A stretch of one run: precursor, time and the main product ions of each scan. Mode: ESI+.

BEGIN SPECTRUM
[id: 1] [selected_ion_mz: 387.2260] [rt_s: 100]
m/e         Height [%]
86.100      18
155.079     15
169.097     15
187.108     100
203.067     16
205.090     44
207.106     29
215.135     18
296.074     25
304.188     15
END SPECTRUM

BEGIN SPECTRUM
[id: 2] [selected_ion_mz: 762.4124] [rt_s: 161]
m/e         Height [%]
129.101     17
239.152     17
240.137     23
244.128     17
257.157     22
292.130     28
420.194     30
518.236     15
549.305     16
762.412     100
END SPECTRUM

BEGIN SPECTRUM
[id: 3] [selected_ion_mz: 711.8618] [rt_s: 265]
m/e         Height [%]
86.096      31
195.111     29
212.139     34
217.081     25
229.156     46
230.116     33
244.133     27
245.111     27
428.213     100
673.339     27
END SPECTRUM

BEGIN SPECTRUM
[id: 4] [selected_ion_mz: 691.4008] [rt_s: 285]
m/e         Height [%]
86.099      21
199.107     17
227.102     34
229.154     20
342.182     14
344.183     100
345.189     18
573.850     16
583.321     44
584.325     20
END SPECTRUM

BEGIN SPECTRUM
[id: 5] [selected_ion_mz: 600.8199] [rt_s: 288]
m/e         Height [%]
127.084     16
199.146     15
229.156     51
312.155     30
383.232     100
384.233     20
399.199     16
411.224     57
531.299     17
574.291     17
END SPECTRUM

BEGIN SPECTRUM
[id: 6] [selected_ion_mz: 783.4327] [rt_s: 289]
m/e         Height [%]
227.103     13
230.115     18
245.112     14
270.141     21
344.183     100
345.183     19
390.185     20
455.228     13
455.264     13
583.322     36
END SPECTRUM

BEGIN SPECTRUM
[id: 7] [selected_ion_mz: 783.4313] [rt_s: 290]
m/e         Height [%]
227.105     18
229.135     21
242.151     29
326.174     38
344.183     100
345.190     22
390.188     28
455.266     21
583.323     40
682.211     18
END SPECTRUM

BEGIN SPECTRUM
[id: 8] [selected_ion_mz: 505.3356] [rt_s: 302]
m/e         Height [%]
129.105     14
200.087     13
227.105     20
244.172     14
278.986     15
320.670     14
365.981     14
408.994     15
427.260     17
505.334     100
END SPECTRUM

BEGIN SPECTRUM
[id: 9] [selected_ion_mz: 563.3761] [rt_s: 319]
m/e         Height [%]
143.001     12
170.112     11
292.157     13
318.661     12
338.185     12
342.179     10
428.185     13
453.188     11
478.222     10
563.378     100
END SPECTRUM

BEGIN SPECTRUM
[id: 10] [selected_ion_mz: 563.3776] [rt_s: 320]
m/e         Height [%]
131.002     12
167.061     8
201.086     8
258.108     8
275.124     7
358.019     7
382.139     8
396.225     8
401.860     9
563.375     100
END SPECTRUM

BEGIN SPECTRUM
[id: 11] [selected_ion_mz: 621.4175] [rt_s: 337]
m/e         Height [%]
162.066     17
262.953     14
274.894     13
294.042     15
295.972     13
334.951     13
393.965     18
472.843     14
493.523     15
621.422     100
END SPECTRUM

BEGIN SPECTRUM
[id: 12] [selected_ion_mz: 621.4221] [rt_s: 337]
m/e         Height [%]
100.990     8
116.070     8
131.003     9
171.015     10
215.031     8
484.485     8
495.163     8
525.012     9
529.129     8
621.417     100
END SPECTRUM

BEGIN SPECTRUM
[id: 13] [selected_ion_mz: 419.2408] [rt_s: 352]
m/e         Height [%]
84.083      10
118.088     8
199.778     11
202.968     8
244.974     11
247.110     10
247.955     8
252.085     8
256.100     8
419.242     100
END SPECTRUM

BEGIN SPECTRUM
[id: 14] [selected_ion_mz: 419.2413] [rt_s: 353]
m/e         Height [%]
120.049     10
132.099     9
186.967     9
187.073     10
228.154     10
235.122     10
309.946     12
374.195     11
400.336     10
419.241     100
END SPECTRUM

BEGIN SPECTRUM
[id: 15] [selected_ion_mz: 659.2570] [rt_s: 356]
m/e         Height [%]
135.118     12
195.002     18
210.909     13
219.207     12
237.220     12
256.960     19
274.971     16
311.255     33
349.005     100
362.032     16
END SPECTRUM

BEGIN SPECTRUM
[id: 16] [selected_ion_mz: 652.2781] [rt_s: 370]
m/e         Height [%]
201.126     18
222.992     18
241.073     31
279.029     15
429.167     20
437.195     100
438.200     51
447.183     47
532.234     39
533.267     24
END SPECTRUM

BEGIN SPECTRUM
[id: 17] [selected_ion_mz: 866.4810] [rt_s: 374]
m/e         Height [%]
97.099      6
216.066     7
280.266     7
311.260     58
312.266     9
437.191     18
452.275     9
453.169     100
454.173     26
455.167     14
END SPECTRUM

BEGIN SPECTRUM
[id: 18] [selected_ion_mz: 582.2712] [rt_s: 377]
m/e         Height [%]
84.086      18
170.091     16
289.086     16
299.298     17
335.107     19
429.181     32
447.179     100
448.187     44
465.195     31
521.224     17
END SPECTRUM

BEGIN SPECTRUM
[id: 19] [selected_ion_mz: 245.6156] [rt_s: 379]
m/e         Height [%]
102.926     15
118.923     21
126.064     12
131.048     12
136.931     100
154.941     40
172.952     40
192.957     12
210.968     17
214.962     12
END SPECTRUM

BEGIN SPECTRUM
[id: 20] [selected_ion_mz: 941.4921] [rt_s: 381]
m/e         Height [%]
431.218     15
434.276     12
452.281     12
453.290     14
474.261     18
494.323     100
494.400     19
495.324     11
613.218     12
941.488     21
END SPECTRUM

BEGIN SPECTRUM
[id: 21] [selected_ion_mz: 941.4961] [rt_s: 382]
m/e         Height [%]
104.107     18
213.838     17
312.675     17
474.255     27
490.234     26
494.324     100
496.237     25
570.191     20
819.417     23
941.484     39
END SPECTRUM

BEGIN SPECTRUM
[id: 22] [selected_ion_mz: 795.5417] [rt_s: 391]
m/e         Height [%]
111.084     9
202.105     10
325.272     14
437.183     12
510.299     10
546.260     10
674.357     9
707.832     9
757.096     9
795.544     100
END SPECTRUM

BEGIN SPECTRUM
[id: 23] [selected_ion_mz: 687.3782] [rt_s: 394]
m/e         Height [%]
280.092     5
317.144     5
323.160     7
335.154     21
353.166     18
409.049     5
409.189     100
410.194     19
411.193     6
589.197     6
END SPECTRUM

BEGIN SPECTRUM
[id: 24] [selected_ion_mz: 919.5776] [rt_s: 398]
m/e         Height [%]
233.236     15
260.929     14
267.934     16
313.273     100
314.276     30
325.269     59
448.288     36
454.288     43
466.289     96
576.990     15
END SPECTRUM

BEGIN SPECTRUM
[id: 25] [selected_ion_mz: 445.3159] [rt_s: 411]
m/e         Height [%]
107.048     12
121.108     10
267.863     11
295.241     12
296.975     10
317.159     10
318.999     10
398.676     11
418.273     11
445.316     100
END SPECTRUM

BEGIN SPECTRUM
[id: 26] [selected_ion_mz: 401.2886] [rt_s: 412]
m/e         Height [%]
120.040     12
183.041     13
197.132     16
237.200     15
268.951     13
308.975     15
311.176     15
347.180     12
387.158     13
401.286     100
END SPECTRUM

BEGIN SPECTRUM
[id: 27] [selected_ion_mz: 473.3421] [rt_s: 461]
m/e         Height [%]
134.108     14
149.134     17
184.137     13
195.026     13
234.896     13
265.026     13
358.933     16
361.272     13
391.251     15
473.347     100
END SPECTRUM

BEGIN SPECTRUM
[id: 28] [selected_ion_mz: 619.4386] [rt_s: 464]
m/e         Height [%]
147.032     13
181.948     16
233.030     14
247.192     15
256.880     14
294.206     15
327.045     13
340.020     15
371.267     15
619.441     100
END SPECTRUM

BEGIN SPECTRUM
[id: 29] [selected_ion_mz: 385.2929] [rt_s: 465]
m/e         Height [%]
129.055     5
149.013     6
190.953     7
191.179     6
193.851     5
211.207     6
311.313     5
324.323     19
325.328     11
385.292     100
END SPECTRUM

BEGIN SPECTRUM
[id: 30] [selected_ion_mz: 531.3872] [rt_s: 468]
m/e         Height [%]
86.103      8
109.100     8
165.089     7
168.078     9
239.126     10
298.955     10
300.173     7
327.257     8
370.299     8
531.388     100
END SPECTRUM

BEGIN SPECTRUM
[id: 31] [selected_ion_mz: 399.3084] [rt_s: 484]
m/e         Height [%]
97.101      14
115.036     12
129.073     12
140.078     11
176.070     11
285.125     11
361.167     11
366.409     21
397.232     27
399.309     100
END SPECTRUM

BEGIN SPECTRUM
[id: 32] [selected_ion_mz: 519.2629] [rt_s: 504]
m/e         Height [%]
119.084     10
124.953     10
200.132     12
219.173     11
229.131     11
290.193     12
345.220     12
403.281     10
464.267     10
519.261     100
END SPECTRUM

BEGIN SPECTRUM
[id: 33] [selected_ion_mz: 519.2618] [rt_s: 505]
m/e         Height [%]
112.028     13
181.109     9
219.179     16
307.113     10
307.123     9
341.036     10
363.170     10
515.401     10
516.362     17
519.260     100
END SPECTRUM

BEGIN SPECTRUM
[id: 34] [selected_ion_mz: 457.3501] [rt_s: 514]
m/e         Height [%]
111.080     7
121.951     6
154.064     7
164.974     5
165.912     7
176.070     6
295.230     6
347.721     5
373.781     5
457.349     100
END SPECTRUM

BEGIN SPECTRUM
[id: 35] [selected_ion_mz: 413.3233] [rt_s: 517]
m/e         Height [%]
102.055     7
111.090     8
123.120     10
153.059     7
167.126     9
172.060     8
184.890     9
207.216     8
299.260     11
413.324     100
END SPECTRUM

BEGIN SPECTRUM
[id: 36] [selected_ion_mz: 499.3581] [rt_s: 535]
m/e         Height [%]
81.073      8
98.920      6
109.102     7
174.110     7
226.132     7
335.221     15
336.218     8
441.303     6
442.300     7
499.360     100
END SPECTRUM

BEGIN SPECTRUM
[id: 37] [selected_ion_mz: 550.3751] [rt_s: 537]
m/e         Height [%]
273.044     43
322.167     44
364.182     44
378.231     65
433.284     51
491.335     48
510.313     41
547.374     65
548.380     46
550.367     100
END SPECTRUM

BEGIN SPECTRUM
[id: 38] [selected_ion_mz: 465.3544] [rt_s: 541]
m/e         Height [%]
104.076     9
125.093     10
145.103     17
212.225     9
226.287     10
233.138     9
288.083     9
308.219     9
462.358     11
465.354     100
END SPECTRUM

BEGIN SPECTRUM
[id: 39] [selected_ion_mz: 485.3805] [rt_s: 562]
m/e         Height [%]
137.136     9
194.081     10
234.930     10
235.146     9
239.157     9
343.135     9
386.157     9
434.801     10
437.133     9
485.382     100
END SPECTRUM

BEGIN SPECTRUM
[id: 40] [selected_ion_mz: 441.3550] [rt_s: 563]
m/e         Height [%]
109.104     10
138.092     10
139.040     11
165.049     9
223.946     11
245.236     10
283.945     12
349.788     9
439.506     14
441.355     100
END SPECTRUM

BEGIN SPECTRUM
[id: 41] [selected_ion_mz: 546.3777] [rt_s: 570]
m/e         Height [%]
141.857     14
181.083     13
183.067     21
184.893     19
185.080     16
432.239     17
434.253     29
544.364     13
544.441     12
546.373     100
END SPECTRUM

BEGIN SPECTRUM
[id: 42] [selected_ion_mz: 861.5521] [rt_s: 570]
m/e         Height [%]
199.129     50
415.175     98
471.237     77
472.238     56
527.301     100
563.228     29
581.230     32
583.379     30
619.289     28
685.434     29
END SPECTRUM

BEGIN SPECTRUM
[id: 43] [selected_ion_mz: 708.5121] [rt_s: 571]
m/e         Height [%]
117.094     33
495.266     42
496.270     45
551.325     100
552.328     31
607.389     71
608.393     81
609.399     35
663.446     90
664.453     49
END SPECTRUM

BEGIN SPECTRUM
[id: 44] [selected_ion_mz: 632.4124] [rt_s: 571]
m/e         Height [%]
87.043      25
88.049      13
227.057     14
271.146     12
308.149     19
548.146     11
571.488     12
573.407     31
627.182     12
632.409     100
END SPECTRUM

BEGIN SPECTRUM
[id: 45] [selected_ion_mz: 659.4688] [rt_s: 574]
m/e         Height [%]
156.074     16
311.295     16
327.106     16
330.870     15
439.213     32
474.816     13
495.271     68
551.327     66
607.388     32
659.467     100
END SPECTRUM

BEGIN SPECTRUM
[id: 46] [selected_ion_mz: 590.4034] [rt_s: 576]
m/e         Height [%]
116.019     18
177.089     21
284.160     16
311.169     16
357.155     16
478.238     17
478.288     16
483.882     19
588.382     28
590.403     100
END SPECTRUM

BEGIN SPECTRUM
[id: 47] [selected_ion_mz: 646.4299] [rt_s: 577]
m/e         Height [%]
207.135     6
234.150     12
241.107     7
262.144     6
280.154     17
534.309     7
586.406     13
587.414     7
589.373     7
646.431     100
END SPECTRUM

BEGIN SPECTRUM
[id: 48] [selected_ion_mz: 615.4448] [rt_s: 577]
m/e         Height [%]
90.057      14
115.087     14
132.106     13
162.111     13
211.103     15
217.930     14
285.155     14
329.244     18
611.876     14
615.451     100
END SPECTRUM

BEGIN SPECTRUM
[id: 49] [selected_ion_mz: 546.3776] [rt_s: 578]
m/e         Height [%]
137.062     15
183.067     39
194.118     17
207.133     17
222.117     37
293.171     100
294.179     21
377.190     29
434.250     20
546.377     93
END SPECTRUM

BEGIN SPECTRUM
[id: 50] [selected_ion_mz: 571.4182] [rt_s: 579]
m/e         Height [%]
149.064     16
181.056     15
203.130     14
205.123     22
313.337     15
413.305     16
486.418     16
569.380     22
569.884     14
571.420     100
END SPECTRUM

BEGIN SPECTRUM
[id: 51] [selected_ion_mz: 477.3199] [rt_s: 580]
m/e         Height [%]
153.055     43
193.053     14
311.297     44
312.292     20
353.333     13
365.194     24
366.193     16
367.209     19
417.305     12
477.318     100
END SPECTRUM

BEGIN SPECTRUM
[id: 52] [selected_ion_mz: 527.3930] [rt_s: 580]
m/e         Height [%]
147.993     8
212.057     8
245.143     8
309.212     7
315.356     7
387.255     7
405.416     8
484.429     9
488.401     7
527.391     100
END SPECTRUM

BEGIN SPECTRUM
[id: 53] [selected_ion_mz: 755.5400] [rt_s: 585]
m/e         Height [%]
117.091     74
175.133     47
184.072     66
186.121     48
215.146     43
233.177     61
273.177     59
302.211     55
753.461     47
755.534     100
END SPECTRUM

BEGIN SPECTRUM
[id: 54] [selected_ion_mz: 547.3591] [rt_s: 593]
m/e         Height [%]
123.117     16
157.084     81
158.088     22
202.127     16
248.123     16
301.139     45
309.141     14
413.265     100
413.330     17
414.269     44
END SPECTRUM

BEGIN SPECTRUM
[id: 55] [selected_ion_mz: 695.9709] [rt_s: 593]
m/e         Height [%]
87.044      100
200.121     53
203.129     52
229.142     66
233.177     72
258.162     65
269.873     50
319.211     45
551.500     79
695.973     63
END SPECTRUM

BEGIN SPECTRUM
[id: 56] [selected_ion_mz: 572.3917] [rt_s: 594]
m/e         Height [%]
202.124     26
203.104     13
221.114     13
248.131     21
266.141     16
400.245     20
460.266     25
513.374     22
570.431     15
572.396     100
END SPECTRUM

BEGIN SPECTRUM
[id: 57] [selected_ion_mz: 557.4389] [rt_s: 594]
m/e         Height [%]
184.169     17
195.065     14
254.145     14
283.192     13
386.236     20
446.249     14
452.913     13
498.354     32
555.401     19
557.438     100
END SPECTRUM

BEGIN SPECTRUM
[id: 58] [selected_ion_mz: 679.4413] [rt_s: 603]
m/e         Height [%]
223.144     22
239.090     29
335.195     23
423.286     24
477.322     26
550.481     17
567.314     19
577.461     30
677.413     58
679.438     100
END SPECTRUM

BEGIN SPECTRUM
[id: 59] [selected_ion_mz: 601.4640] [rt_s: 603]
m/e         Height [%]
89.059      7
148.017     8
208.910     7
218.115     7
232.957     7
284.811     10
288.195     9
424.246     7
585.363     8
601.466     100
END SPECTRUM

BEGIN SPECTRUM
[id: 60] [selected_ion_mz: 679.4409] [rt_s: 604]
m/e         Height [%]
221.079     10
239.093     16
242.851     11
257.104     13
313.169     12
567.329     9
577.459     14
607.396     11
677.421     45
679.443     100
END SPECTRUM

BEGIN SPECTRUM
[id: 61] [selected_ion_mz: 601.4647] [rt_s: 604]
m/e         Height [%]
87.045      9
153.081     9
222.118     9
280.170     10
286.177     9
293.144     12
324.243     9
469.736     11
599.414     14
601.466     100
END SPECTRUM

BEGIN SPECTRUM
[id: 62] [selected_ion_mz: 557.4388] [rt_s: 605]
m/e         Height [%]
90.976      4
239.987     4
284.904     4
287.045     4
502.253     4
515.030     4
522.383     4
524.821     4
554.376     4
557.438     100
END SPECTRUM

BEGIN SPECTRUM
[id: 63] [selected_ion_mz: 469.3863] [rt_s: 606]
m/e         Height [%]
89.061      4
196.050     4
199.137     4
224.092     4
235.141     4
419.835     4
426.283     4
466.540     5
467.326     4
469.386     100
END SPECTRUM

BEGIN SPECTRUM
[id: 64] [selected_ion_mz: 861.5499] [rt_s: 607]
m/e         Height [%]
415.175     89
416.180     30
471.237     79
527.300     100
528.305     40
563.227     30
581.237     48
619.292     27
637.296     28
731.412     26
END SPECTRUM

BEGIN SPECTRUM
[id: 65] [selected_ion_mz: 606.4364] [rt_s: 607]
m/e         Height [%]
258.151     11
276.160     45
277.169     10
304.153     19
322.165     100
323.167     16
388.286     11
434.291     23
546.410     10
606.437     16
END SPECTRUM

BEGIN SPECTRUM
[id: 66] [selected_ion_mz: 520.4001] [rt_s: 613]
m/e         Height [%]
121.103     10
190.124     9
191.106     26
209.117     12
250.144     100
251.147     17
278.137     33
296.149     19
408.277     22
520.400     33
END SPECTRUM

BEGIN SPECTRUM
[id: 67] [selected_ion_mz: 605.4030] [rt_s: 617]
m/e         Height [%]
225.073     23
421.270     18
434.282     17
493.280     20
494.285     15
495.260     16
602.439     30
602.490     21
603.410     49
605.401     100
END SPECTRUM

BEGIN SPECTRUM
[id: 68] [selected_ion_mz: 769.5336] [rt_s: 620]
m/e         Height [%]
288.193     22
317.222     21
332.143     19
334.163     24
371.194     20
421.248     31
602.429     20
737.128     46
767.468     19
769.533     100
END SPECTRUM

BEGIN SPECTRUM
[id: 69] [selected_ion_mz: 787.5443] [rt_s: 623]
m/e         Height [%]
87.046      15
109.104     25
165.112     16
417.253     16
531.685     15
705.541     15
727.522     47
728.518     36
786.025     21
787.541     100
END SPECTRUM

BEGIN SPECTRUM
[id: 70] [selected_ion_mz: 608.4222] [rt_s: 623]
m/e         Height [%]
207.065     20
225.075     47
227.091     21
381.144     22
493.279     19
495.294     26
546.375     26
605.409     74
606.405     42
608.420     100
END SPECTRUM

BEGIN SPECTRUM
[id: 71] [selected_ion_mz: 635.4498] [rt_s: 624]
m/e         Height [%]
99.084      19
169.082     17
175.038     16
409.195     16
419.244     16
521.307     40
522.311     21
523.324     29
633.435     49
635.448     100
END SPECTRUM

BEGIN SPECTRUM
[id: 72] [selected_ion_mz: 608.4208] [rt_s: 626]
m/e         Height [%]
184.888     40
282.281     44
299.312     53
310.310     46
495.293     75
545.383     46
565.570     51
605.408     100
606.404     61
608.426     65
END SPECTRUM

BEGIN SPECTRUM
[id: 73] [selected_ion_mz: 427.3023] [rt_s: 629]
m/e         Height [%]
90.976      13
184.887     18
199.129     13
200.959     12
218.077     15
254.879     12
255.855     12
404.315     13
425.358     23
427.304     100
END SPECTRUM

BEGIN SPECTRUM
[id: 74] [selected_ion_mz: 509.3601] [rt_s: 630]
m/e         Height [%]
86.101      16
113.076     13
192.012     14
199.960     13
207.158     12
396.205     13
397.236     14
472.388     12
507.361     15
509.358     100
END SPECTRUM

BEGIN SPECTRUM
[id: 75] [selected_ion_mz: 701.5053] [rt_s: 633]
m/e         Height [%]
99.082      21
157.125     15
226.951     20
460.334     13
487.312     15
589.369     15
612.857     14
646.449     18
698.442     56
701.503     100
END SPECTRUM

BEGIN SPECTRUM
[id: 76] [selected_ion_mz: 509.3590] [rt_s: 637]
m/e         Height [%]
175.037     29
241.178     13
283.266     19
283.329     16
327.199     15
371.167     16
397.234     25
469.319     31
470.313     14
509.360     100
END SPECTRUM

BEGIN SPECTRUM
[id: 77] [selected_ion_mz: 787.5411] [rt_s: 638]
m/e         Height [%]
200.118     14
222.016     15
340.225     13
517.320     13
559.443     20
619.044     14
727.513     21
785.518     30
786.016     27
787.539     100
END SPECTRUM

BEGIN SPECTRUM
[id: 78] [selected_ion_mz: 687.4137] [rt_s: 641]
m/e         Height [%]
87.045      11
177.111     11
216.922     10
247.830     14
360.087     12
360.321     10
648.975     11
684.467     15
685.433     43
687.416     100
END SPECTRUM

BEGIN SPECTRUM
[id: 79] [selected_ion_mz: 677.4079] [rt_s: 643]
m/e         Height [%]
134.087     14
187.143     13
233.017     14
420.279     13
435.273     13
633.441     14
674.514     14
675.415     16
675.552     24
677.405     100
END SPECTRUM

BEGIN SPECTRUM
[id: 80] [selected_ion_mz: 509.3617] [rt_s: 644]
m/e         Height [%]
176.062     18
196.170     18
343.187     20
371.159     20
397.233     66
398.233     29
469.331     33
469.387     16
507.339     16
509.361     100
END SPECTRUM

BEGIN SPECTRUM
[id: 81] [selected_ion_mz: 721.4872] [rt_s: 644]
m/e         Height [%]
179.109     16
204.140     18
267.085     46
324.924     15
445.679     15
642.444     17
659.496     18
661.469     25
719.468     78
721.483     100
END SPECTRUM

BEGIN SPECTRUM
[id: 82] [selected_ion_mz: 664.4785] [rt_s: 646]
m/e         Height [%]
436.273     19
492.333     26
510.567     20
550.376     29
551.339     16
552.347     30
553.353     22
661.463     23
662.499     100
664.474     78
END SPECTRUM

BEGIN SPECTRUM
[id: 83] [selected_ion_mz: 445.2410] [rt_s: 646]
m/e         Height [%]
87.047      10
130.171     15
176.067     25
278.084     11
353.233     10
399.234     37
399.302     18
443.250     10
443.341     17
445.241     100
END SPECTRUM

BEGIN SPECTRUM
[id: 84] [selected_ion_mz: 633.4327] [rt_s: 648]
m/e         Height [%]
90.978      11
176.061     10
188.111     11
238.076     10
307.205     10
371.167     13
466.346     11
521.307     52
522.304     13
633.436     100
END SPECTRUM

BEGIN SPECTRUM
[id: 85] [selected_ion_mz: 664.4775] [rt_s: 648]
m/e         Height [%]
226.952     20
278.136     16
306.128     17
438.242     14
510.560     30
551.388     15
552.353     45
662.440     21
662.492     100
664.476     76
END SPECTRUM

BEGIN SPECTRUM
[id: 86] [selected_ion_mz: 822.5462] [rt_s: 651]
m/e         Height [%]
259.170     26
283.118     46
483.834     27
762.533     28
818.576     32
819.513     52
819.587     32
819.660     52
820.553     45
822.542     100
END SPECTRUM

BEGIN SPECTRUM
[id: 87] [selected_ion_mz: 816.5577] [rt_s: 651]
m/e         Height [%]
229.156     8
280.286     9
283.119     13
293.173     14
320.152     10
362.164     9
760.482     9
814.541     41
815.032     20
816.560     100
END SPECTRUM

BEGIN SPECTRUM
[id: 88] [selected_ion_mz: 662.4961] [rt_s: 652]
m/e         Height [%]
97.103      18
158.968     27
184.882     21
226.961     20
279.096     21
465.794     18
510.567     24
550.361     19
553.344     19
662.491     100
END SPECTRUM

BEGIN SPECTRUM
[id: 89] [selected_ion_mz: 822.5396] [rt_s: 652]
m/e         Height [%]
175.035     45
203.127     58
226.948     61
260.172     52
281.102     46
818.557     46
819.521     97
819.563     61
820.549     100
822.547     78
END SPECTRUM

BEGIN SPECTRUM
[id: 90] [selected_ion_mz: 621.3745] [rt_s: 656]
m/e         Height [%]
123.014     16
216.923     21
313.182     100
314.186     26
315.180     25
553.388     41
554.387     42
574.367     16
619.367     61
619.447     30
END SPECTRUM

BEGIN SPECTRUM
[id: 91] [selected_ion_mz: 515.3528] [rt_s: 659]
m/e         Height [%]
135.009     11
175.029     12
210.050     13
215.180     11
231.007     13
308.831     11
310.843     15
350.997     13
471.305     18
515.354     100
END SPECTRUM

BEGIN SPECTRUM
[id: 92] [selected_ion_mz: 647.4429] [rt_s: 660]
m/e         Height [%]
105.005     8
211.057     10
352.167     8
360.220     10
416.271     8
434.289     9
434.410     7
462.283     17
645.521     8
647.445     100
END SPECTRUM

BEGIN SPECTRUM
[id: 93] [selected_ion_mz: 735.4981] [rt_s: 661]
m/e         Height [%]
193.111     10
239.091     19
255.086     10
257.101     11
293.171     10
623.367     12
731.534     11
732.522     15
733.484     13
735.499     100
END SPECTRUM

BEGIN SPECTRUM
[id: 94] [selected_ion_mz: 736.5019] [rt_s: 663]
m/e         Height [%]
239.091     44
240.089     16
592.544     15
623.379     18
647.430     26
675.494     24
733.485     100
734.007     18
734.497     50
736.503     88
END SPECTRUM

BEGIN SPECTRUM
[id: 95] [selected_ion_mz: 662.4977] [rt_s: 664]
m/e         Height [%]
105.004     11
200.954     13
216.926     13
319.198     9
337.014     9
420.310     20
438.247     9
495.266     10
550.373     17
662.497     100
END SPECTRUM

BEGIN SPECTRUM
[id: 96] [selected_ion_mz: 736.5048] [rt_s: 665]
m/e         Height [%]
211.096     30
221.084     55
226.953     40
239.092     74
255.088     40
732.522     35
733.484     100
733.540     30
734.494     32
736.501     86
END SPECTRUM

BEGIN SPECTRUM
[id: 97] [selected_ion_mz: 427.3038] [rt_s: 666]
m/e         Height [%]
80.953      12
90.980      20
107.967     12
150.127     11
158.962     21
226.951     19
254.985     12
357.715     12
425.332     13
427.303     100
END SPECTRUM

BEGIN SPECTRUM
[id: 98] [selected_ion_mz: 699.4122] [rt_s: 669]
m/e         Height [%]
67.034      5
83.086      6
87.100      6
226.952     7
283.123     5
431.951     5
467.542     5
589.298     5
645.358     5
699.411     100
END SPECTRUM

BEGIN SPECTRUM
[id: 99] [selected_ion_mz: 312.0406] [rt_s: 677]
m/e         Height [%]
172.075     58
175.035     69
175.065     81
175.095     64
176.070     78
186.901     59
188.074     100
203.087     58
205.101     60
228.097     60
END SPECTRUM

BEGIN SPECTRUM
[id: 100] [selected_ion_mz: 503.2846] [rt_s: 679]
m/e         Height [%]
162.051     19
252.874     16
253.877     13
320.865     21
355.207     17
400.243     12
431.209     13
437.199     13
487.346     13
503.281     100
END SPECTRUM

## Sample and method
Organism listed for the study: Homo sapiens
Acquired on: maXis
Preparation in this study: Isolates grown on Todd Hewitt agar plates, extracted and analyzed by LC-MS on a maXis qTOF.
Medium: Todd Hewitt agar
Material: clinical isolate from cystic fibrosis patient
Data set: CF Strains Todd Hewitt Agar
MassIVE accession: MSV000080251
